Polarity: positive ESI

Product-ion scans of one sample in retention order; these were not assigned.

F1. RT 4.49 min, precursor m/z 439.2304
(95.0840 : 6) (135.0888 : 5) (139.1109 : 7) (160.0797 : 5) (188.1376 : 6) (199.1334 : 5) (214.1631 : 6) (221.1446 : 6) (233.1485 : 4) (237.0393 : 4) (250.8962 : 4) (251.1304 : 6) (261.1761 : 5) (280.0802 : 5) (285.0160 : 7) (294.1179 : 16) (312.1257 : 9) (314.1662 : 5) (379.1754 : 4) (419.2510 : 9) (437.2602 : 8) (439.2307 : 100)

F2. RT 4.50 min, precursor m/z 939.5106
(164.0822 : 3) (211.1633 : 3) (215.1321 : 5) (246.0809 : 3) (274.0749 : 3) (328.1513 : 3) (339.1435 : 6) (377.2245 : 3) (471.1900 : 3) (486.9861 : 3) (503.3226 : 3) (517.6730 : 3) (537.8052 : 3) (581.2402 : 4) (716.9977 : 4) (778.3740 : 4) (806.9839 : 3) (935.4769 : 3) (935.5688 : 5) (936.6241 : 3) (937.5316 : 7) (939.5165 : 100)

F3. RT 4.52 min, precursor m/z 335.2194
(83.0794 : 3) (97.0278 : 3) (107.0873 : 3) (125.0690 : 2) (133.1529 : 3) (143.0072 : 3) (149.0952 : 3) (151.1119 : 4) (164.0226 : 3) (175.1503 : 2) (218.1286 : 4) (224.0923 : 3) (225.0970 : 3) (258.0263 : 3) (275.0602 : 3) (311.9325 : 3) (316.2432 : 3) (317.1904 : 3) (319.1974 : 4) (333.1747 : 7) (333.1990 : 10) (335.2212 : 100)

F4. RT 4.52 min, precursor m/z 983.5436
(184.0749 : 2) (217.1401 : 3) (220.1374 : 2) (257.1509 : 3) (258.2501 : 2) (301.0962 : 3) (321.1909 : 4) (335.1619 : 2) (347.2058 : 2) (425.1777 : 3) (434.8463 : 2) (503.2914 : 2) (510.2629 : 2) (657.2370 : 2) (761.4540 : 2) (795.4525 : 5) (837.4398 : 2) (979.4526 : 3) (979.5768 : 7) (980.6041 : 3) (981.5811 : 4) (983.5359 : 100)

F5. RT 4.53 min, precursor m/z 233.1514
(83.0863 : 7) (139.0322 : 8) (142.0608 : 8) (161.0500 : 11) (165.0280 : 10) (170.0723 : 13) (175.0466 : 8) (188.0896 : 13) (190.1044 : 11) (191.0986 : 9) (198.9807 : 8) (200.0870 : 8) (202.1155 : 9) (209.0757 : 16) (213.0780 : 9) (221.1083 : 8) (222.0993 : 13) (223.0895 : 14) (229.0860 : 10) (229.1263 : 7) (231.1341 : 10) (233.1487 : 100)

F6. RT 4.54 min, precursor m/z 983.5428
(195.0821 : 3) (215.1428 : 4) (290.1413 : 4) (411.2048 : 4) (445.1687 : 3) (451.2427 : 4) (517.3032 : 3) (523.3276 : 3) (575.3139 : 4) (598.3350 : 3) (608.9009 : 4) (639.2374 : 5) (646.3347 : 3) (763.1230 : 4) (795.4308 : 5) (862.3213 : 3) (979.5284 : 4) (979.5841 : 7) (980.5907 : 7) (981.5727 : 8) (981.6243 : 4) (983.5401 : 100)

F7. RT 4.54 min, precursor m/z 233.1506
(81.0697 : 7) (95.0346 : 8) (95.0859 : 7) (129.0024 : 10) (135.1170 : 7) (148.9442 : 11) (149.9400 : 8) (153.0109 : 13) (155.0845 : 6) (157.0000 : 18) (157.0450 : 6) (157.0988 : 6) (171.1341 : 6) (187.0610 : 7) (204.1126 : 6) (210.0795 : 7) (217.0500 : 6) (217.1927 : 7) (220.1223 : 6) (224.1044 : 12) (231.0890 : 9) (233.1499 : 100)

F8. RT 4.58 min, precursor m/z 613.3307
(89.0588 : 7) (125.0945 : 4) (133.0948 : 5) (137.0946 : 5) (143.1055 : 8) (169.1206 : 5) (171.1039 : 4) (197.1161 : 5) (199.1506 : 4) (209.1127 : 5) (215.1276 : 26) (251.0850 : 6) (347.1970 : 5) (381.1653 : 4) (471.2720 : 4) (499.2585 : 4) (596.3548 : 4) (609.8228 : 4) (610.3306 : 16) (610.8340 : 16) (611.3424 : 28) (613.3312 : 100)

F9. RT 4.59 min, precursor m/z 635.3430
(121.0744 : 8) (125.0969 : 4) (133.0862 : 6) (153.0938 : 4) (189.1129 : 7) (199.1452 : 3) (215.1268 : 37) (216.1295 : 11) (259.1568 : 3) (271.1571 : 3) (309.1737 : 3) (323.1833 : 4) (343.1599 : 3) (540.2944 : 5) (541.8293 : 4) (558.2892 : 4) (615.8358 : 4) (632.3440 : 11) (632.8334 : 11) (633.3550 : 23) (633.8343 : 4) (635.3448 : 100)

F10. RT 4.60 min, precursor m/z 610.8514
(89.0617 : 18) (97.1012 : 14) (121.0767 : 11) (125.0936 : 19) (133.0875 : 29) (171.1027 : 21) (197.1215 : 15) (215.1277 : 100) (216.1393 : 12) (233.0691 : 18) (259.1566 : 29) (340.1599 : 15) (347.2046 : 14) (353.2036 : 11) (393.0959 : 11) (508.2860 : 15) (591.3620 : 11) (593.3361 : 11) (607.3403 : 12) (608.2917 : 17) (608.8652 : 13) (609.3275 : 27)

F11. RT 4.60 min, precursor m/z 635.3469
(83.0871 : 5) (101.0585 : 5) (125.0979 : 5) (133.0854 : 8) (199.1346 : 5) (215.1277 : 87) (216.1323 : 10) (221.1391 : 4) (259.1525 : 6) (303.1783 : 11) (349.1983 : 5) (377.1833 : 4) (517.2881 : 5) (529.3058 : 5) (615.3522 : 6) (615.3783 : 6) (615.8428 : 8) (632.3387 : 32) (632.8530 : 24) (633.3600 : 32) (633.8347 : 6) (635.3438 : 100)

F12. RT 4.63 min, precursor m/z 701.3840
(89.0538 : 7) (125.0970 : 7) (133.0856 : 10) (197.1151 : 11) (199.1301 : 12) (215.1292 : 30) (243.0272 : 7) (243.1543 : 6) (257.1374 : 7) (259.1513 : 9) (335.2148 : 6) (391.2329 : 7) (435.0904 : 7) (606.3448 : 6) (629.6083 : 6) (681.3889 : 8) (692.3975 : 8) (698.3759 : 16) (698.9008 : 29) (699.3826 : 40) (699.8824 : 18) (701.3831 : 100)

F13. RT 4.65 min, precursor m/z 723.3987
(133.0850 : 17) (176.0872 : 11) (184.0657 : 14) (210.1532 : 10) (215.1286 : 55) (216.1297 : 12) (217.1163 : 9) (303.1867 : 10) (397.7430 : 11) (409.1616 : 10) (409.2613 : 10) (431.2043 : 10) (445.7863 : 10) (618.8459 : 11) (676.0329 : 10) (687.3911 : 12) (713.3579 : 10) (714.4251 : 9) (720.4163 : 33) (720.9153 : 33) (721.4241 : 43) (723.3938 : 100)

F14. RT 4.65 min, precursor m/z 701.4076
(89.0592 : 30) (133.0908 : 26) (171.1059 : 33) (189.1101 : 25) (200.1501 : 18) (203.1076 : 26) (215.1289 : 100) (271.1543 : 22) (405.2307 : 27) (417.1635 : 20) (475.2625 : 21) (489.2768 : 20) (593.8417 : 18) (663.3926 : 23) (690.8644 : 26) (698.3956 : 20) (698.8837 : 28) (698.9042 : 33) (699.3050 : 21) (699.3647 : 58) (699.4276 : 38) (699.8875 : 40)

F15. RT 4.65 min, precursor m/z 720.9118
(87.0449 : 36) (127.0719 : 41) (133.0828 : 81) (171.0740 : 37) (184.0715 : 36) (215.1255 : 58) (259.1556 : 38) (293.2155 : 36) (397.1088 : 33) (411.2126 : 40) (560.8419 : 52) (605.3555 : 34) (632.3827 : 34) (639.9064 : 41) (700.8942 : 42) (717.3812 : 54) (717.4457 : 55) (718.3310 : 34) (718.3884 : 93) (718.4509 : 58) (719.3293 : 38) (720.9077 : 100)

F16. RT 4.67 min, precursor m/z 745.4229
(89.0580 : 28) (133.0868 : 48) (177.1255 : 29) (184.0750 : 25) (215.1256 : 86) (245.0590 : 26) (259.1570 : 26) (279.1623 : 29) (321.6637 : 25) (335.2118 : 38) (342.2350 : 19) (384.1014 : 19) (401.2095 : 20) (435.2341 : 35) (523.5474 : 19) (741.9453 : 32) (742.0592 : 32) (742.4047 : 100) (742.9132 : 54) (743.3438 : 31) (743.3990 : 53) (743.9055 : 28)

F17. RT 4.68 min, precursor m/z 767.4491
(133.0871 : 32) (146.1099 : 32) (210.1284 : 37) (303.1540 : 35) (393.1469 : 32) (393.2520 : 34) (415.2577 : 43) (585.2205 : 30) (601.3233 : 34) (607.3235 : 40) (631.3995 : 34) (701.3588 : 30) (729.4336 : 31) (748.8237 : 32) (751.4758 : 50) (764.4364 : 37) (764.4902 : 34) (764.9102 : 74) (764.9344 : 91) (765.3790 : 43) (765.4296 : 100) (765.9197 : 66)

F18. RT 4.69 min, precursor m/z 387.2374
(107.0496 : 5) (120.8670 : 5) (133.0361 : 4) (158.9565 : 4) (165.0859 : 5) (184.9813 : 4) (199.0720 : 5) (208.1085 : 6) (218.1254 : 5) (233.1894 : 5) (255.1210 : 4) (267.1016 : 6) (269.1071 : 4) (309.1508 : 5) (310.3068 : 4) (353.1047 : 4) (357.1666 : 4) (369.2352 : 8) (385.2357 : 6) (385.3000 : 10) (385.7120 : 5) (387.2366 : 100)

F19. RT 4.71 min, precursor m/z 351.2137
(79.0542 : 7) (96.0886 : 7) (107.0835 : 20) (123.0813 : 15) (154.9741 : 8) (161.0974 : 9) (167.0804 : 7) (183.0802 : 7) (193.1301 : 11) (195.1306 : 8) (199.0684 : 8) (207.1005 : 8) (225.0637 : 9) (245.1013 : 11) (249.1821 : 9) (251.0810 : 11) (251.1162 : 9) (287.1974 : 11) (321.1511 : 10) (333.2037 : 21) (349.1997 : 15) (351.2178 : 100)

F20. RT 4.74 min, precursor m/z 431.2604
(93.0319 : 2) (95.0812 : 2) (155.1089 : 2) (169.0826 : 2) (175.0308 : 2) (192.1813 : 2) (201.1628 : 2) (217.0694 : 2) (227.1403 : 3) (251.1710 : 2) (286.1271 : 2) (291.1559 : 3) (303.1173 : 2) (317.1819 : 2) (331.1526 : 2) (341.2101 : 2) (353.2627 : 2) (413.2513 : 3) (428.7219 : 2) (429.2589 : 5) (429.7340 : 4) (431.2621 : 100)

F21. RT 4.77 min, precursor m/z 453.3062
(93.0704 : 8) (99.0347 : 10) (133.0837 : 9) (133.1027 : 11) (153.0640 : 8) (161.0598 : 8) (171.1365 : 100) (172.1411 : 29) (177.1087 : 12) (257.2663 : 8) (263.1767 : 10) (290.1900 : 11) (303.2183 : 8) (327.1934 : 10) (362.1696 : 8) (385.6930 : 10) (433.2841 : 10) (450.3817 : 18) (451.2318 : 18) (451.2654 : 29) (451.3057 : 18) (451.3487 : 18)

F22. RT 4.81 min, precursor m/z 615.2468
(89.0579 : 32) (151.0791 : 15) (167.1077 : 15) (177.1129 : 14) (189.1104 : 28) (245.1386 : 23) (269.9346 : 14) (271.1534 : 17) (331.2353 : 16) (355.1689 : 14) (393.9662 : 16) (413.2503 : 16) (438.2262 : 14) (502.7909 : 18) (516.2368 : 16) (605.3534 : 18) (612.3433 : 32) (612.8589 : 19) (613.2829 : 35) (613.3421 : 100) (613.4262 : 18) (615.2443 : 52)

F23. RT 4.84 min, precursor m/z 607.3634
(89.0585 : 5) (133.0873 : 4) (171.1342 : 5) (199.1333 : 7) (215.1287 : 7) (259.1519 : 3) (275.1953 : 4) (279.2321 : 5) (323.2625 : 5) (347.2011 : 4) (372.1581 : 4) (587.3196 : 4) (591.3528 : 4) (598.3493 : 6) (604.3430 : 7) (604.3936 : 6) (604.8542 : 9) (605.3344 : 46) (605.3975 : 13) (605.6854 : 4) (605.8369 : 11) (607.3676 : 100)

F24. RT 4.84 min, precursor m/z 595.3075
(103.0408 : 7) (133.0837 : 10) (159.0978 : 8) (199.1344 : 17) (205.1170 : 10) (209.1128 : 7) (215.1277 : 36) (405.2321 : 8) (407.2046 : 14) (409.2222 : 17) (419.0965 : 7) (435.1949 : 8) (485.2505 : 8) (513.2963 : 9) (587.2993 : 8) (588.3262 : 9) (591.8512 : 13) (592.2873 : 11) (592.3223 : 8) (592.3640 : 16) (593.3299 : 52) (595.3137 : 100)

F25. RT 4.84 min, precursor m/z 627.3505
(89.0562 : 9) (133.0889 : 9) (171.1386 : 31) (177.1101 : 12) (197.1197 : 11) (199.1353 : 24) (215.1289 : 13) (227.1249 : 8) (246.9249 : 9) (247.9578 : 7) (281.1622 : 8) (432.3660 : 8) (541.3406 : 9) (594.3256 : 8) (624.0363 : 100) (624.3439 : 10) (624.3713 : 15) (624.8710 : 20) (625.0483 : 8) (625.3194 : 28) (625.3508 : 25) (625.8351 : 10)

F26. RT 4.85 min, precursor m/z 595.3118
(133.0848 : 9) (199.1343 : 19) (209.0781 : 9) (215.1259 : 12) (216.1277 : 10) (227.1291 : 7) (239.1580 : 7) (253.1550 : 7) (286.1728 : 10) (306.1680 : 7) (409.2117 : 10) (446.2151 : 8) (472.2378 : 7) (478.2516 : 9) (483.2427 : 10) (563.3558 : 9) (578.3375 : 10) (585.8091 : 7) (591.8643 : 11) (593.3407 : 53) (593.4049 : 8) (595.3116 : 100)

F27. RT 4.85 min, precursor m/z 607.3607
(87.0443 : 14) (101.0577 : 9) (125.0980 : 10) (141.0873 : 8) (149.0583 : 9) (163.1113 : 8) (173.0954 : 13) (199.1288 : 12) (215.1259 : 12) (293.2089 : 16) (299.1705 : 8) (323.2506 : 18) (573.3483 : 8) (574.3836 : 10) (589.3182 : 9) (596.3229 : 10) (604.3203 : 24) (604.3857 : 11) (605.3364 : 50) (605.3991 : 20) (605.8301 : 28) (607.3642 : 100)

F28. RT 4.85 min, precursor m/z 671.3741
(121.0764 : 14) (133.0875 : 10) (171.1366 : 42) (189.1152 : 12) (199.1317 : 30) (227.1048 : 10) (227.1224 : 14) (229.1818 : 10) (322.1965 : 10) (357.1746 : 10) (370.2574 : 12) (485.2626 : 11) (525.2845 : 11) (635.9900 : 13) (656.4136 : 11) (668.3517 : 36) (668.6934 : 10) (668.8819 : 26) (669.3488 : 27) (669.3923 : 34) (669.8499 : 14) (671.3677 : 100)

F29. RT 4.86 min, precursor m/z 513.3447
(89.0579 : 14) (93.0680 : 12) (117.0736 : 9) (123.0763 : 9) (133.0903 : 9) (153.0581 : 9) (225.1551 : 11) (227.1214 : 11) (261.1833 : 8) (312.7238 : 10) (366.7473 : 9) (395.2169 : 11) (397.2017 : 9) (439.3565 : 14) (479.2418 : 13) (493.3185 : 9) (510.3217 : 13) (510.7918 : 10) (511.2411 : 16) (511.2860 : 22) (511.3193 : 42) (513.3403 : 100)

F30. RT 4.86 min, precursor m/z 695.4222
(85.0692 : 6) (109.1027 : 8) (177.1109 : 6) (215.1272 : 13) (221.1367 : 6) (263.0801 : 7) (338.1694 : 8) (349.1657 : 6) (354.2041 : 6) (484.1782 : 6) (509.2653 : 6) (520.2881 : 6) (636.2911 : 6) (661.4058 : 6) (670.8775 : 6) (677.4170 : 6) (692.3716 : 23) (692.4120 : 32) (692.9120 : 17) (693.3841 : 56) (693.8882 : 30) (695.4183 : 100)

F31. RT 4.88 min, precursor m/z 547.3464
(125.0950 : 27) (135.1153 : 10) (153.0883 : 12) (157.0844 : 8) (171.1021 : 16) (189.1202 : 17) (191.1050 : 9) (217.1433 : 21) (245.1393 : 19) (277.1774 : 8) (359.2413 : 39) (369.2240 : 13) (370.2450 : 8) (387.2377 : 100) (388.2438 : 19) (511.3247 : 26) (527.3108 : 10) (529.3383 : 25) (530.3470 : 20) (545.3143 : 50) (545.3470 : 50) (547.3542 : 71)

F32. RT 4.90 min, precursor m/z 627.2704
(125.0956 : 14) (133.0850 : 13) (209.0487 : 19) (227.1270 : 15) (245.0720 : 17) (263.0796 : 10) (265.1380 : 11) (315.1334 : 10) (383.2125 : 12) (439.1640 : 12) (440.1634 : 13) (453.1841 : 20) (477.9935 : 11) (611.3304 : 9) (623.0159 : 17) (624.0320 : 100) (624.0961 : 11) (624.3557 : 14) (625.0364 : 14) (625.2706 : 11) (625.3264 : 33) (627.2729 : 93)

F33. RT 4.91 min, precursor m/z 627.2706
(89.0604 : 9) (125.0949 : 7) (209.0472 : 12) (227.1239 : 15) (245.0716 : 10) (263.0819 : 9) (267.0888 : 8) (281.1220 : 10) (323.0525 : 7) (334.1704 : 7) (363.1582 : 8) (415.9801 : 10) (439.1641 : 13) (453.1841 : 9) (478.9876 : 8) (593.3248 : 8) (624.0313 : 100) (624.3281 : 20) (624.8487 : 8) (625.0254 : 18) (625.3240 : 12) (627.2668 : 34)

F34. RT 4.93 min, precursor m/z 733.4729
(109.0991 : 9) (133.0813 : 12) (169.1214 : 7) (177.1147 : 11) (211.0920 : 7) (229.1470 : 7) (253.1112 : 7) (259.1483 : 8) (323.2621 : 8) (335.2225 : 7) (395.1592 : 7) (438.2126 : 7) (456.2769 : 7) (476.2105 : 9) (665.2898 : 9) (713.4208 : 8) (729.8977 : 9) (730.4290 : 12) (731.3236 : 14) (731.4045 : 18) (731.4551 : 27) (733.4690 : 100)

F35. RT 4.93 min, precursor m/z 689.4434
(89.0593 : 14) (163.1097 : 15) (215.1329 : 23) (227.1251 : 14) (253.1516 : 16) (261.0438 : 11) (293.0518 : 16) (311.2435 : 12) (321.2375 : 18) (323.2566 : 22) (336.1930 : 16) (369.2302 : 14) (377.1017 : 11) (445.2409 : 14) (485.3243 : 13) (646.3824 : 15) (685.8686 : 13) (686.3935 : 33) (686.5110 : 14) (687.3895 : 39) (687.8593 : 12) (689.4517 : 100)

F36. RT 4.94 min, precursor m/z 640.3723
(89.0584 : 15) (123.1152 : 10) (133.0824 : 19) (155.1054 : 20) (171.1012 : 15) (187.0958 : 11) (189.1262 : 12) (215.1272 : 28) (239.1588 : 22) (269.0434 : 13) (277.2208 : 10) (437.1798 : 10) (451.1598 : 17) (453.1831 : 12) (485.1640 : 12) (612.3627 : 11) (637.2703 : 14) (637.3253 : 39) (637.3600 : 27) (637.8317 : 12) (638.3753 : 15) (640.3721 : 100)

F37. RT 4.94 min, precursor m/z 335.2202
(89.0508 : 6) (118.9404 : 6) (151.1127 : 9) (155.0726 : 6) (161.1349 : 7) (217.0984 : 7) (219.1095 : 8) (225.1171 : 7) (240.1577 : 7) (245.0723 : 7) (253.1979 : 10) (255.1480 : 7) (263.0797 : 6) (288.2030 : 7) (295.0351 : 11) (303.0230 : 7) (304.1509 : 6) (307.1573 : 7) (316.1919 : 6) (333.1538 : 9) (333.2061 : 29) (335.2184 : 100)

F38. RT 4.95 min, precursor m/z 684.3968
(209.0520 : 16) (215.1295 : 38) (239.1638 : 23) (253.1407 : 17) (277.0969 : 15) (302.1824 : 15) (321.2377 : 31) (351.2132 : 13) (366.1846 : 15) (437.2090 : 22) (471.1681 : 15) (585.3320 : 16) (615.2765 : 13) (622.8412 : 15) (664.3650 : 14) (665.2947 : 14) (681.3549 : 60) (681.8776 : 42) (681.9540 : 14) (682.3527 : 83) (682.4250 : 19) (684.4003 : 100)

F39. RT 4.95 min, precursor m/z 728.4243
(81.0682 : 9) (153.0583 : 9) (207.1097 : 9) (215.1245 : 16) (244.1240 : 10) (255.1198 : 10) (263.1619 : 10) (277.2187 : 12) (321.2417 : 11) (357.2161 : 11) (415.2531 : 11) (484.2576 : 13) (494.3014 : 9) (537.2847 : 9) (558.7676 : 16) (635.2834 : 10) (717.8829 : 12) (721.9349 : 11) (725.4150 : 22) (725.9047 : 13) (726.4203 : 18) (728.4244 : 100)

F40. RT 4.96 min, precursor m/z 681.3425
(87.0477 : 26) (121.1004 : 33) (133.0841 : 30) (177.1114 : 36) (187.1492 : 33) (199.1406 : 39) (215.1325 : 54) (282.1249 : 26) (299.1379 : 30) (321.2441 : 29) (325.1606 : 37) (355.1669 : 30) (601.3015 : 29) (622.8331 : 30) (677.4071 : 27) (678.3524 : 76) (678.4026 : 55) (678.8993 : 94) (679.3348 : 94) (679.3945 : 74) (679.4644 : 37) (681.3507 : 100)

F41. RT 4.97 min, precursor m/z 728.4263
(87.0408 : 14) (125.0953 : 14) (139.1096 : 16) (184.0685 : 13) (199.1324 : 44) (205.1238 : 12) (215.1278 : 28) (259.1484 : 14) (275.1584 : 14) (321.2521 : 17) (338.2540 : 13) (397.2096 : 12) (451.2061 : 13) (690.9260 : 13) (698.4157 : 13) (716.9138 : 16) (721.8554 : 13) (725.8972 : 29) (725.9726 : 13) (726.3739 : 17) (726.4282 : 49) (728.4215 : 100)

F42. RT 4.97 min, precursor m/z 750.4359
(125.0008 : 7) (130.0174 : 8) (153.0905 : 6) (159.1107 : 6) (215.1289 : 21) (249.0418 : 7) (265.1429 : 7) (303.1724 : 11) (339.2647 : 8) (397.1638 : 6) (422.2245 : 6) (484.2590 : 7) (495.2894 : 7) (537.7512 : 6) (555.2495 : 9) (577.3644 : 7) (602.3359 : 7) (738.4283 : 8) (747.4360 : 24) (748.3987 : 16) (748.4837 : 12) (750.4378 : 100)

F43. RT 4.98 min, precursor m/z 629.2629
(89.0571 : 15) (133.0823 : 13) (199.1364 : 19) (215.1273 : 11) (225.0230 : 9) (227.1262 : 13) (243.0355 : 12) (261.0456 : 43) (299.0602 : 20) (317.0717 : 9) (385.1318 : 14) (387.2367 : 36) (441.1563 : 10) (451.2635 : 9) (459.1610 : 9) (469.1565 : 20) (613.3629 : 10) (626.3430 : 11) (627.2758 : 26) (627.3545 : 27) (627.4778 : 9) (629.2645 : 100)

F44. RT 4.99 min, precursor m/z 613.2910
(95.0836 : 14) (107.0873 : 13) (133.0826 : 13) (133.1008 : 16) (153.0916 : 15) (165.1290 : 13) (207.1216 : 12) (227.0571 : 38) (227.1284 : 25) (243.1610 : 18) (245.0741 : 13) (285.0955 : 15) (399.2316 : 16) (425.1843 : 44) (426.1877 : 18) (453.1758 : 25) (610.3268 : 17) (610.4084 : 13) (610.8464 : 15) (611.0073 : 12) (611.3388 : 76) (613.2908 : 100)

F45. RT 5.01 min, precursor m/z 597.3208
(145.0977 : 4) (171.1018 : 6) (177.1285 : 5) (215.1243 : 5) (227.1349 : 6) (249.1452 : 4) (255.1169 : 4) (281.1367 : 3) (291.1166 : 4) (308.1481 : 5) (321.2437 : 4) (322.1816 : 4) (336.2360 : 4) (371.2383 : 4) (409.2234 : 6) (410.2162 : 4) (429.2057 : 4) (437.2145 : 6) (594.3294 : 7) (594.3948 : 4) (595.3475 : 37) (597.3268 : 100)

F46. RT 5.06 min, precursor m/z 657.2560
(125.0956 : 22) (133.0842 : 21) (171.0980 : 17) (189.1092 : 19) (199.1319 : 20) (225.0174 : 39) (227.1262 : 72) (228.1345 : 16) (243.0304 : 31) (261.0424 : 96) (413.1251 : 28) (415.2352 : 39) (453.2485 : 33) (469.1528 : 60) (470.1508 : 19) (471.2527 : 42) (623.3453 : 23) (641.3684 : 30) (654.3560 : 34) (654.3860 : 33) (655.3547 : 78) (657.2598 : 100)

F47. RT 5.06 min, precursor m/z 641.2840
(133.0814 : 7) (197.1130 : 12) (209.0490 : 9) (227.0598 : 20) (227.1260 : 34) (245.0686 : 27) (263.0809 : 11) (301.0984 : 12) (335.2153 : 8) (383.2076 : 9) (397.1534 : 10) (415.1650 : 8) (453.1777 : 50) (454.1794 : 9) (471.1956 : 20) (527.2907 : 9) (621.3674 : 8) (638.3348 : 17) (638.3937 : 10) (639.3202 : 17) (639.3818 : 12) (641.2883 : 100)

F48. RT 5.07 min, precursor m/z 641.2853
(109.1019 : 11) (133.0854 : 10) (177.1191 : 7) (191.0341 : 9) (209.0466 : 18) (227.0586 : 16) (227.1302 : 26) (229.0670 : 6) (245.0697 : 15) (263.0815 : 11) (335.2238 : 11) (415.1708 : 10) (453.1771 : 24) (454.1859 : 10) (455.1748 : 8) (471.1767 : 9) (638.3574 : 12) (638.4196 : 11) (638.8492 : 8) (639.2941 : 9) (639.3343 : 16) (641.2833 : 100)

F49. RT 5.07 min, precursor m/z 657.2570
(87.0446 : 23) (171.0976 : 11) (177.1119 : 12) (215.1284 : 22) (225.0217 : 41) (227.1275 : 75) (243.0307 : 44) (261.0416 : 72) (335.1894 : 13) (335.2366 : 16) (397.2056 : 11) (469.1540 : 50) (470.1419 : 11) (487.1673 : 13) (503.2790 : 12) (623.3421 : 14) (654.3912 : 23) (654.8771 : 12) (655.2656 : 15) (655.3288 : 24) (655.3682 : 30) (657.2540 : 100)

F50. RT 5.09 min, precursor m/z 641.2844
(133.0878 : 8) (205.1254 : 9) (215.1240 : 11) (227.0591 : 15) (227.1262 : 20) (245.0625 : 14) (263.0763 : 10) (277.2175 : 9) (301.0952 : 12) (335.2244 : 8) (453.1865 : 22) (454.1866 : 15) (455.2235 : 12) (471.1912 : 9) (473.2267 : 9) (622.3821 : 8) (638.2571 : 10) (638.4125 : 19) (638.8388 : 8) (639.3502 : 33) (639.4210 : 11) (641.2867 : 100)

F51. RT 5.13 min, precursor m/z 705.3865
(89.0571 : 25) (125.0915 : 15) (133.1002 : 17) (177.1140 : 17) (184.0737 : 41) (189.1143 : 13) (199.1300 : 14) (201.1035 : 17) (215.1276 : 27) (229.0951 : 18) (289.1916 : 12) (293.2322 : 12) (323.2581 : 12) (349.1567 : 13) (400.2537 : 12) (485.7621 : 13) (701.4129 : 14) (701.9316 : 12) (702.4119 : 42) (702.9065 : 15) (703.3922 : 39) (705.3868 : 100)

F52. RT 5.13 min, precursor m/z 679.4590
(133.0840 : 9) (137.0944 : 10) (177.1081 : 9) (203.1074 : 9) (215.1280 : 13) (235.0561 : 8) (239.1649 : 13) (279.2373 : 10) (335.2245 : 10) (369.1821 : 9) (381.1243 : 10) (421.2627 : 8) (425.1515 : 8) (449.2551 : 8) (461.2361 : 11) (476.2802 : 8) (676.3594 : 14) (676.3965 : 40) (676.8835 : 17) (677.3634 : 26) (677.4318 : 13) (679.4637 : 100)

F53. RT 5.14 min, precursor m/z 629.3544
(109.0676 : 17) (133.0911 : 19) (155.1033 : 29) (199.1352 : 23) (215.1296 : 25) (227.1292 : 36) (245.1474 : 19) (260.1608 : 17) (299.1465 : 35) (323.2599 : 25) (369.2274 : 19) (387.2376 : 28) (441.2434 : 26) (442.2542 : 18) (469.2428 : 50) (539.8313 : 17) (593.3358 : 17) (611.3497 : 62) (613.3558 : 20) (626.3366 : 32) (627.3294 : 84) (629.3505 : 100)

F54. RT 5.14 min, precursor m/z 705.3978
(89.0586 : 22) (125.0927 : 13) (133.0987 : 16) (159.0943 : 14) (179.1157 : 14) (199.1324 : 18) (210.1215 : 13) (215.1309 : 42) (301.2117 : 13) (303.1825 : 18) (319.2015 : 18) (339.2575 : 13) (396.2428 : 19) (447.2507 : 13) (497.3485 : 14) (622.0228 : 14) (702.4025 : 66) (702.4546 : 35) (702.9026 : 30) (703.3755 : 61) (703.4330 : 55) (705.3966 : 100)

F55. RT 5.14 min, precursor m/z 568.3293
(79.0528 : 16) (133.1017 : 11) (139.1087 : 15) (165.1266 : 17) (171.0313 : 13) (199.1347 : 24) (205.0166 : 11) (227.1217 : 12) (245.1399 : 14) (387.2058 : 11) (421.2089 : 12) (550.3802 : 11) (557.8401 : 11) (565.2896 : 15) (565.3268 : 22) (565.3733 : 41) (565.8253 : 23) (566.2676 : 15) (566.3201 : 37) (566.3658 : 25) (566.8286 : 15) (568.3300 : 100)

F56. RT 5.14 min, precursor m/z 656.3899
(99.0481 : 17) (117.0968 : 15) (133.0859 : 16) (171.1072 : 26) (175.1303 : 36) (199.1239 : 24) (215.1295 : 18) (227.1300 : 21) (283.1739 : 18) (299.1510 : 16) (307.1872 : 22) (321.2406 : 24) (335.2281 : 18) (415.2321 : 21) (623.3443 : 28) (641.3817 : 17) (653.3672 : 94) (653.8654 : 23) (654.2700 : 23) (654.3831 : 100) (654.8571 : 37) (656.3829 : 78)

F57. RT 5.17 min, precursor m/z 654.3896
(89.0608 : 17) (121.1045 : 17) (143.1080 : 19) (163.1163 : 17) (171.0995 : 14) (177.1132 : 16) (215.1272 : 54) (227.1307 : 16) (239.1615 : 17) (263.1825 : 20) (271.1547 : 14) (278.2159 : 18) (321.1216 : 14) (339.2477 : 19) (409.2192 : 20) (465.2538 : 20) (635.3911 : 16) (635.4346 : 14) (651.3372 : 100) (652.3444 : 41) (652.3798 : 34) (652.8816 : 17)

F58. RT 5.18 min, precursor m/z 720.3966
(149.1318 : 19) (155.1086 : 17) (163.1110 : 14) (167.0993 : 15) (215.1255 : 63) (230.1460 : 14) (239.1659 : 14) (321.2462 : 26) (323.2607 : 22) (351.1346 : 13) (391.2214 : 14) (407.1602 : 13) (424.2362 : 20) (489.2856 : 15) (683.3999 : 17) (700.3344 : 13) (709.8810 : 19) (717.4069 : 49) (717.9189 : 20) (718.4042 : 50) (718.8795 : 18) (720.3919 : 100)

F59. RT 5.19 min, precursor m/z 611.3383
(127.1097 : 15) (131.0843 : 14) (133.0588 : 13) (133.0864 : 27) (147.0818 : 16) (157.0984 : 15) (183.0913 : 15) (227.0601 : 18) (237.1480 : 15) (299.1521 : 15) (424.1430 : 15) (437.2096 : 14) (441.1698 : 15) (455.9065 : 16) (475.2611 : 14) (519.3311 : 15) (600.2042 : 13) (608.3510 : 19) (608.3993 : 15) (609.3137 : 39) (609.3551 : 63) (611.3416 : 100)

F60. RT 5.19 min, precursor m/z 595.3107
(145.0669 : 11) (151.1139 : 9) (159.1202 : 7) (212.1391 : 6) (217.1369 : 7) (251.0755 : 7) (282.1696 : 7) (289.1706 : 8) (291.1895 : 7) (323.2502 : 7) (357.1585 : 6) (407.2041 : 9) (408.2029 : 7) (490.7923 : 8) (559.3683 : 8) (591.8558 : 7) (592.2981 : 7) (592.3540 : 22) (592.4179 : 9) (592.8345 : 8) (593.3293 : 35) (595.3156 : 100)

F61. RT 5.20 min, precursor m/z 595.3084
(89.0581 : 12) (167.1115 : 6) (199.1375 : 16) (205.1216 : 7) (224.1078 : 6) (227.1290 : 6) (259.2070 : 6) (317.1723 : 6) (335.2226 : 10) (373.2227 : 7) (407.2048 : 7) (437.2626 : 6) (547.3209 : 7) (561.3530 : 7) (577.3887 : 8) (581.2444 : 6) (591.8562 : 6) (592.3256 : 6) (592.3599 : 8) (592.8608 : 8) (593.3124 : 34) (595.3130 : 100)

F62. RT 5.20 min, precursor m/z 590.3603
(133.0842 : 53) (171.1018 : 55) (177.1083 : 40) (179.1488 : 38) (199.1110 : 38) (205.0118 : 45) (227.1244 : 70) (245.1394 : 37) (273.1415 : 37) (385.2266 : 44) (401.2376 : 38) (415.2404 : 43) (421.2398 : 39) (551.3318 : 38) (553.3455 : 60) (571.3275 : 58) (575.3257 : 38) (587.3512 : 83) (587.3747 : 81) (588.3451 : 100) (588.4117 : 45) (588.8455 : 56)

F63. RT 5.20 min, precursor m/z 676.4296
(97.1009 : 34) (125.0918 : 31) (133.0872 : 51) (163.1110 : 38) (215.1290 : 44) (227.1248 : 37) (245.0516 : 35) (259.2059 : 41) (277.2073 : 35) (278.1936 : 25) (305.2194 : 26) (314.2145 : 26) (321.2392 : 52) (349.1888 : 26) (355.2865 : 25) (363.2154 : 31) (407.2646 : 29) (536.3223 : 28) (673.3701 : 100) (673.4235 : 70) (674.3413 : 26) (674.4185 : 56)
